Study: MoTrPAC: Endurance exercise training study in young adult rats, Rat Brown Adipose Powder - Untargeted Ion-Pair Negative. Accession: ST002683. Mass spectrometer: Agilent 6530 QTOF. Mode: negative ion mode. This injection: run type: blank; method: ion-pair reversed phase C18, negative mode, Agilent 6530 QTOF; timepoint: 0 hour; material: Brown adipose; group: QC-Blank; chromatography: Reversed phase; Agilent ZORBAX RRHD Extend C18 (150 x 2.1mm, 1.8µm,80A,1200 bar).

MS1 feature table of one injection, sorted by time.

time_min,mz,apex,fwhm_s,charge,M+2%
2.12,642.969,1.9e3,31,-,-
2.12,622.004,1.8e3,40,-,-
2.12,960.963,1.3e3,27,-,-
2.12,718.956,1.3e3,13,-,-
2.12,484.975,1.3e3,7,-,-
2.12,395.979,1.3e3,8,-,-
2.13,798.955,2.3e3,12,-,-
2.13,546.019,2.0e3,32,-,-
2.13,532.977,2.0e3,78,-,-
2.13,880.961,2.0e3,12,-,-
2.13,884.981,1.5e3,13,-,-
2.13,726.844,1.3e3,11,-,-
2.15,646.985,1.6e3,40,-,-
2.15,520.967,1.6e3,33,-,-
2.15,118.928,1.4e3,27,-,-
2.15,622.989,1.3e3,9,-,-
2.17,217.854,3.6e3,53,-,-
2.18,347.086,3.4e3,10,-,-
2.18,798.069,2.6e3,8,-,-
2.18,478.075,2.2e3,6,-,-
2.18,473.070,1.4e3,6,-,-
2.18,804.984,1.3e3,6,-,-
2.20,429.092,3.1e3,9,-,-
2.20,698.095,2.8e3,9,-,-
2.20,635.171,2.6e3,4,-,-
2.20,451.076,2.4e3,10,-,-
2.20,553.168,2.3e3,4,-,-
2.20,613.987,2.1e3,25,-,-
2.20,116.972,2.0e3,74,-,-
2.20,271.100,1.9e3,5,-,-
2.20,511.102,1.9e3,5,-,-
2.20,692.078,1.8e3,7,-,-
2.20,654.034,1.8e3,18,-,-
2.20,615.087,1.8e3,5,-,-
2.20,348.193,1.7e3,5,-,-
2.20,874.053,1.7e3,7,-,-
2.20,472.967,1.6e3,42,-,-
2.20,365.059,1.5e3,5,-,-
2.20,582.091,1.3e3,7,-,-
2.20,816.043,1.3e3,6,-,-
2.22,455.998,3.6e3,10,-,-
2.22,189.097,3.1e3,8,-,-
2.22,535.196,2.9e3,6,-,-
2.22,434.015,2.5e3,9,-,-
2.22,611.181,2.0e3,5,-,-
2.22,424.180,2.0e3,6,-,-
2.22,252.048,2.0e3,6,-,-
2.22,506.183,2.0e3,5,-,-
2.22,295.204,1.8e3,4,-,-
2.22,628.042,1.6e3,5,-,-
2.22,546.130,1.5e3,8,-,-
2.22,199.851,1.5e3,19,-,-
2.22,589.031,1.5e3,4,-,-
2.22,787.968,1.3e3,20,-,-
2.22,711.158,1.3e3,6,-,-
2.22,982.021,1.3e3,6,-,-
2.22,1039.937,1.3e3,21,-,-
2.23,143.991,3.7e3,31,-,-
2.23,716.066,3.4e3,21,-,-
2.23,471.166,2.2e3,6,-,-
2.23,555.971,2.0e3,23,-,-
2.23,293.091,2.0e3,7,-,-
2.23,633.054,1.9e3,7,-,-
2.23,713.963,1.7e3,19,-,-
2.23,770.006,1.6e3,7,-,-
2.23,687.051,1.5e3,9,-,-
2.23,529.076,1.5e3,5,-,-
2.23,447.059,1.5e3,7,-,-
2.23,539.101,1.3e3,10,-,-
2.23,389.163,1.3e3,4,-,-
2.27,792.878,1.5e3,6,-,-
2.27,622.975,1.3e3,6,-,-
2.27,1051.954,1.3e3,5,-,-
2.27,804.974,1.3e3,17,-,-
2.28,774.918,1.7e3,8,-,-
2.28,712.874,1.5e3,6,-,-
2.28,693.915,1.5e3,28,-,-
2.28,230.871,1.4e3,7,-,-
2.28,370.919,1.4e3,8,-,-
2.28,820.951,1.4e3,5,-,-
2.28,780.928,1.3e3,6,-,-
2.30,232.869,4.3e3,64,-,-
2.30,559.966,2.4e3,62,-,-
2.30,436.951,2.2e3,7,-,-
2.30,611.920,1.9e3,4,-,-
2.30,744.988,1.9e3,6,-,-
2.30,654.838,1.9e3,5,-,-
2.30,790.879,1.5e3,4,-,-
2.30,856.915,1.5e3,7,-,-
2.32,530.913,1.7e3,6,-,-
2.32,440.970,1.4e3,11,-,-
2.32,654.916,1.4e3,9,-,-
2.33,1038.933,2.8e3,95,-,-
2.33,572.943,1.4e3,8,-,-
2.35,688.000,2.0e3,20,-,-
2.35,214.859,1.8e3,41,-,-
2.35,552.941,1.5e3,11,-,-
2.35,630.954,1.3e3,22,-,-
2.38,616.092,4.3e3,21,-,-
2.38,470.057,4.3e3,11,-,-
2.38,622.109,3.5e3,12,-,-
2.38,252.048,2.9e3,8,-,-
2.38,473.968,2.8e3,11,-,-
2.38,612.288,2.4e3,6,-,-
2.38,572.029,2.4e3,5,-,-
2.38,633.956,2.3e3,27,-,-
2.38,710.048,2.3e3,21,1,-
2.38,452.189,2.2e3,6,-,-
2.38,747.126,2.0e3,7,-,-
2.38,689.995,1.9e3,10,-,-
2.38,596.042,1.8e3,14,-,-
2.38,615.091,1.8e3,7,-,-
2.38,451.085,1.8e3,5,-,-
2.38,590.026,1.8e3,17,-,-
2.38,699.202,1.8e3,5,-,-
2.38,467.950,1.7e3,19,-,-
2.38,736.035,1.7e3,8,-,-
2.38,549.056,1.6e3,6,-,-
2.38,730.017,1.4e3,17,-,-
2.38,776.023,1.4e3,15,-,-
2.38,707.954,1.4e3,9,-,-
2.38,471.970,1.3e3,37,-,-
2.40,382.117,4.3e3,9,-,-
2.40,295.204,4.1e3,6,-,-
2.40,471.166,3.6e3,7,-,-
2.40,617.199,3.5e3,8,-,-
2.40,594.046,3.2e3,22,-,-
2.40,459.210,3.1e3,7,-,-
2.40,635.173,2.9e3,7,-,-
2.40,537.999,2.9e3,22,-,-
2.40,529.179,2.9e3,6,-,-
2.40,146.966,2.8e3,37,-,-
2.40,549.954,2.8e3,19,-,-
2.40,455.996,2.7e3,23,-,-
2.40,377.207,2.7e3,6,-,-
2.40,391.966,2.6e3,9,-,-
2.40,611.182,2.5e3,8,-,-
2.40,418.087,2.5e3,8,-,-
2.40,676.049,2.4e3,10,-,-
2.40,631.959,2.3e3,22,-,-
2.40,314.065,2.1e3,6,-,-
2.40,693.184,2.1e3,7,-,-
2.40,551.949,2.0e3,27,-,-
2.40,734.045,2.0e3,15,-,-
2.40,469.948,2.0e3,11,-,-
2.40,529.080,2.0e3,6,-,-
2.40,812.015,1.9e3,6,-,-
2.40,551.060,1.9e3,5,-,-
2.40,429.105,1.8e3,5,-,-
2.40,593.110,1.8e3,4,-,-
2.40,457.099,1.8e3,19,-,-
2.40,531.982,1.7e3,30,-,-
2.40,514.040,1.7e3,17,-,-
2.40,793.159,1.7e3,6,-,-
2.40,473.162,1.6e3,6,-,-
2.40,577.183,1.6e3,5,-,-
2.40,649.924,1.6e3,23,-,-
2.40,651.929,1.6e3,24,-,-
2.40,728.021,1.5e3,18,-,-
2.40,789.953,1.5e3,18,-,-
2.40,735.172,1.5e3,5,-,-
2.40,722.084,1.4e3,11,-,-
2.40,695.995,1.4e3,11,-,-
2.40,585.019,1.4e3,7,-,-
2.40,451.984,1.3e3,9,-,-
2.40,430.039,1.3e3,8,-,-
2.40,612.011,1.3e3,7,-,-
2.40,746.016,1.3e3,8,-,-
2.42,312.069,4.4e3,9,-,-
2.42,588.028,4.0e3,10,-,-
2.42,629.155,3.7e3,7,-,-
2.42,553.167,3.6e3,7,-,-
2.42,512.041,3.2e3,10,-,-
2.42,352.011,3.0e3,9,-,-
2.42,396.068,2.8e3,9,-,-
2.42,300.115,2.7e3,13,-,-
2.42,464.119,2.7e3,13,-,-
2.42,640.080,2.7e3,19,-,-
2.42,560.075,2.4e3,22,-,-
2.42,711.157,2.3e3,8,-,-
2.42,652.048,2.3e3,21,-,-
2.42,511.109,2.2e3,7,-,-
2.42,309.962,2.2e3,16,-,-
2.42,375.095,2.1e3,11,-,-
2.42,199.851,2.0e3,33,-,-
2.42,633.060,1.9e3,9,-,-
2.42,718.061,1.8e3,19,-,-
2.42,752.034,1.8e3,11,-,-
2.42,472.055,1.8e3,19,-,-
2.42,473.067,1.7e3,7,-,-
2.42,810.025,1.6e3,20,-,-
2.42,547.151,1.5e3,6,-,-
2.42,567.922,1.4e3,18,-,-
2.42,631.059,1.4e3,5,-,-
2.43,478.073,3.5e3,10,-,-
2.43,670.031,3.1e3,20,-,-
2.43,576.076,3.0e3,17,-,-
2.43,500.091,2.7e3,14,-,-
2.43,373.993,2.5e3,12,-,-
2.43,550.952,2.3e3,89,-,-
2.43,792.050,2.2e3,21,-,-
2.43,582.095,2.1e3,9,-,-
2.43,276.025,2.0e3,15,-,-
2.43,570.044,2.0e3,20,-,-
2.43,293.093,2.0e3,7,-,-
2.43,605.998,1.9e3,9,-,-
2.43,672.028,1.8e3,17,-,-
2.43,1051.946,1.7e3,113,-,-
2.43,740.081,1.7e3,7,-,-
2.43,475.071,1.6e3,9,-,-
2.43,610.013,1.5e3,17,-,-
2.43,770.003,1.3e3,8,-,-
2.45,494.072,3.3e3,11,-,-
2.45,658.079,2.0e3,19,-,-
2.45,506.025,1.7e3,18,-,-
2.45,705.969,1.6e3,6,-,-
2.45,449.982,1.4e3,18,-,-
2.45,570.922,1.3e3,31,-,-
2.47,399.984,1.7e3,37,-,-
2.47,721.975,1.3e3,13,-,-
2.47,797.967,1.3e3,6,-,-
2.48,736.918,1.8e3,9,-,-
2.48,629.876,1.6e3,18,-,-
2.48,431.940,1.6e3,4,-,-
2.48,654.921,1.6e3,26,-,-
2.48,615.922,1.4e3,9,-,-
2.48,470.878,1.3e3,4,-,-
2.48,815.939,1.3e3,9,-,-
2.50,449.908,1.6e3,18,-,-
2.50,552.947,1.5e3,28,-,-
2.50,695.916,1.4e3,16,-,-
2.50,622.928,1.3e3,10,-,-
2.50,648.822,1.3e3,17,-,-
2.52,554.873,3.3e3,16,-,-
2.52,698.934,2.8e3,34,-,-
2.52,756.943,2.2e3,28,-,-
2.52,608.907,2.1e3,24,-,-
2.52,393.966,2.1e3,64,-,-
2.52,708.881,1.8e3,28,-,-
2.52,513.944,1.6e3,24,-,-
2.52,554.970,1.6e3,32,-,-
2.52,675.952,1.6e3,22,-,-
2.52,657.954,1.5e3,10,-,-
2.52,642.971,1.4e3,9,-,-
2.52,620.929,1.4e3,9,-,-
2.52,785.005,1.3e3,17,-,-
2.53,610.905,2.8e3,31,-,-
2.53,390.859,2.7e3,110,-,-
2.53,593.950,2.4e3,37,-,-
2.53,710.880,2.3e3,11,-,-
2.53,738.953,2.3e3,14,-,-
2.53,452.919,2.2e3,37,-,-
2.53,474.858,1.9e3,53,-,-
2.53,492.827,1.9e3,7,-,-
2.53,560.968,1.8e3,34,-,-
2.53,802.975,1.8e3,19,-,-
2.53,790.873,1.7e3,12,-,-
2.53,472.967,1.7e3,27,-,-
2.53,468.884,1.7e3,35,-,-
2.53,622.002,1.3e3,24,-,-
2.53,880.953,1.3e3,16,-,-
2.55,447.920,2.3e3,42,-,-
2.55,692.910,2.3e3,27,-,-
2.55,644.983,2.2e3,16,-,-
2.55,173.013,2.0e3,13,-,-
2.55,694.909,1.9e3,32,-,-
2.55,478.973,1.8e3,32,-,-
2.55,730.834,1.8e3,16,-,-
2.55,554.965,1.6e3,26,-,-
2.55,446.905,1.6e3,49,-,-
2.55,201.957,1.5e3,39,-,-
2.55,878.962,1.5e3,19,-,-
2.55,898.932,1.5e3,5,-,-
2.55,772.910,1.4e3,30,-,-
2.55,750.912,1.3e3,23,-,-
2.55,790.942,1.3e3,16,-,-
2.56,396.875,3.4e3,34,-,-
2.56,572.837,2.6e3,13,-,-
2.56,454.897,2.4e3,24,-,-
2.56,774.921,2.0e3,17,-,-
2.56,639.974,1.9e3,25,-,-
2.56,596.949,1.9e3,44,-,-
2.56,540.001,1.9e3,20,-,-
2.56,604.971,1.8e3,47,-,-
2.56,744.989,1.6e3,20,-,-
2.56,477.970,1.5e3,14,-,-
2.56,572.938,1.4e3,8,-,-
2.56,874.894,1.3e3,10,-,-
2.56,860.926,1.3e3,11,-,-
2.56,560.883,1.3e3,13,-,-
2.58,368.920,3.0e3,25,-,-
2.58,611.920,2.6e3,18,-,-
2.58,514.952,2.1e3,35,-,-
2.58,692.916,2.1e3,10,-,-
2.58,693.917,2.0e3,17,-,-
2.58,431.945,2.0e3,20,-,-
2.58,578.925,2.0e3,21,-,-
2.58,398.873,2.0e3,30,-,-
2.58,531.919,1.8e3,22,-,-
2.58,575.950,1.8e3,44,-,-
2.58,792.891,1.6e3,21,-,-
2.58,652.835,1.6e3,9,-,-
2.58,718.907,1.4e3,10,-,-
2.58,876.880,1.4e3,6,-,-
2.58,780.942,1.4e3,12,-,-
2.58,507.926,1.4e3,30,-,-
2.58,796.887,1.3e3,22,-,-
2.58,812.842,1.3e3,13,-,-
2.60,511.950,3.5e3,40,-,-
2.60,267.935,2.5e3,19,-,-
2.60,618.917,2.5e3,37,-,-
2.60,627.017,2.4e3,19,-,-
2.60,636.878,2.4e3,28,1,-
2.60,632.885,2.4e3,38,-,-
2.60,556.866,2.3e3,27,1,-
2.60,676.940,1.8e3,30,-,-
2.60,654.842,1.6e3,17,-,-
2.60,717.886,1.4e3,9,-,-
2.61,314.872,2.9e3,91,-,-
2.61,612.907,2.2e3,34,-,-
2.61,613.914,2.0e3,28,-,-
2.61,710.885,1.8e3,17,1,-
2.61,656.837,1.6e3,12,-,-
2.61,778.924,1.6e3,15,-,-
2.61,669.005,1.6e3,30,-,-
2.61,470.879,1.5e3,11,-,-
2.61,769.914,1.4e3,23,-,-
2.61,256.846,1.4e3,6,-,-
2.61,316.868,1.3e3,28,-,-
2.61,303.902,1.3e3,12,-,-
2.63,714.887,2.0e3,17,-,-
2.63,630.866,2.0e3,20,-,-
2.63,712.870,1.8e3,21,-,-
2.63,540.982,1.6e3,15,-,-
2.63,762.961,1.6e3,47,-,-
2.63,492.828,1.6e3,16,-,-
2.63,238.969,1.6e3,23,-,-
2.63,599.959,1.5e3,15,-,-
2.63,758.939,1.4e3,13,-,-
2.63,496.928,1.4e3,19,-,-
2.63,704.974,1.3e3,16,-,-
2.63,822.939,1.3e3,10,-,-
2.65,734.920,2.9e3,20,1,-
2.65,435.964,2.7e3,48,-,-
2.65,838.946,1.8e3,26,-,-
2.65,568.928,1.6e3,20,-,-
2.65,392.855,1.6e3,36,-,-
2.65,218.854,1.4e3,8,-,-
2.65,650.850,1.3e3,5,-,-
2.66,594.938,2.1e3,33,-,-
2.66,490.829,1.9e3,22,-,-
2.66,687.910,1.9e3,29,-,-
2.66,530.908,1.7e3,18,-,-
2.66,555.873,1.6e3,5,-,-
2.66,540.928,1.3e3,12,-,-
2.68,478.879,2.3e3,32,-,-
2.68,700.924,1.8e3,26,-,-
2.68,682.957,1.6e3,46,-,-
2.68,605.909,1.6e3,28,-,-
2.68,780.928,1.3e3,15,-,-
2.71,538.925,1.5e3,19,-,-
2.71,599.963,1.5e3,32,-,-
2.73,432.951,1.8e3,29,-,-
2.73,630.873,1.4e3,6,-,-
2.75,622.975,2.3e3,36,-,-
2.75,742.925,1.4e3,9,-,-
2.75,535.919,1.3e3,21,-,-
2.76,580.931,1.8e3,37,-,-
2.76,650.838,1.3e3,15,-,-
2.78,438.968,1.8e3,17,-,-
2.78,574.830,1.6e3,20,-,-
2.80,638.890,1.5e3,6,-,-
2.80,353.961,1.3e3,13,-,-
2.81,176.988,2.1e3,17,-,-
2.81,570.834,1.4e3,10,-,-
2.81,704.978,1.3e3,16,-,-
2.83,656.950,2.6e3,41,-,-
2.83,758.942,1.3e3,5,-,-
2.85,634.934,1.6e3,8,-,-
2.86,374.924,2.5e3,35,-,-
2.86,358.965,1.5e3,14,-,-
2.88,572.842,2.2e3,24,-,-
2.90,710.871,1.4e3,5,1,-
2.90,776.907,1.3e3,21,-,-
2.91,534.917,3.3e3,7,-,-
2.91,522.969,2.3e3,73,-,-
2.91,652.909,1.5e3,9,-,-
2.93,640.955,2.2e3,13,-,-
2.93,644.987,1.4e3,19,-,-
2.93,774.925,1.4e3,13,-,-
2.96,622.922,1.4e3,6,-,-
2.98,409.007,3.6e3,10,-,-
2.98,469.028,2.5e3,15,-,-
2.98,329.001,2.0e3,7,-,-
2.98,630.879,1.3e3,5,-,-
2.98,465.009,1.3e3,8,-,-
3.00,327.005,3.5e3,11,-,-
3.00,502.962,2.0e3,13,-,-
3.00,566.995,1.8e3,7,-,-
3.00,465.002,1.3e3,11,-,-
